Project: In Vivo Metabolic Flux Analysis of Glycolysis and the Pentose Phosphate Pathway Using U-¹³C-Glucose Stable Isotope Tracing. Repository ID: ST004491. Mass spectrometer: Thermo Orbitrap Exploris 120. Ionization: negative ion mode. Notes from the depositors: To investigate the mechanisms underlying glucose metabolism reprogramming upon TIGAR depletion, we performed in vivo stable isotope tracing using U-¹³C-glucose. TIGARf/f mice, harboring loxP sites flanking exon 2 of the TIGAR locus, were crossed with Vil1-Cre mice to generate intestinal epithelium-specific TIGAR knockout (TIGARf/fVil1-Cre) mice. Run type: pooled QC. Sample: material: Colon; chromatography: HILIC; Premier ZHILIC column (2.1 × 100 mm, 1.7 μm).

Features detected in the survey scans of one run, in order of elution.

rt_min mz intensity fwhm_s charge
5.22 96.009 5.2e4 7 1
5.23 86.033 3.6e4 2 1
5.23 75.009 1.1e5 5 -
5.23 104.013 6.2e4 2 -
5.23 114.056 5.7e4 11 -
5.23 101.061 5.0e4 4 -
5.23 99.045 4.9e4 2 -
5.24 101.024 1.3e5 2 -
5.24 98.949 1.3e5 2 -
5.24 126.905 5.9e4 3 -
5.24 86.033 5.1e4 2 1
5.24 136.026 4.9e4 2 -
5.25 80.002 1.2e5 1 -
5.25 103.004 7.1e4 8 1
5.25 100.946 4.4e4 5 -
5.26 71.014 2.8e5 8 -
5.26 136.892 8.6e4 3 -
5.26 102.056 8.6e4 2 -
5.26 118.016 7.9e4 2 -
5.26 135.895 3.1e4 3 -
5.27 134.895 2.7e5 3 -
5.27 108.031 4.2e4 2 -
5.27 145.051 3.2e4 6 -
5.28 101.024 1.3e5 2 -
5.29 119.035 7.1e4 2 -
5.29 72.017 4.9e4 2 -
5.29 110.036 3.1e4 1 -
5.30 137.010 4.0e4 2 -
5.30 157.039 3.7e4 2 -
5.31 117.021 3.1e5 9 -
5.31 119.024 2.5e5 9 -
5.31 99.009 2.1e5 10 -
5.31 96.970 1.3e5 5 -
5.31 90.009 8.4e4 2 -
5.31 103.018 7.2e4 8 -
5.31 154.062 6.9e4 18 -
5.31 84.045 2.3e5 2 -
5.31 83.014 1.7e5 10 -
5.31 122.035 9.3e4 8 -
5.31 149.034 7.3e4 9 -
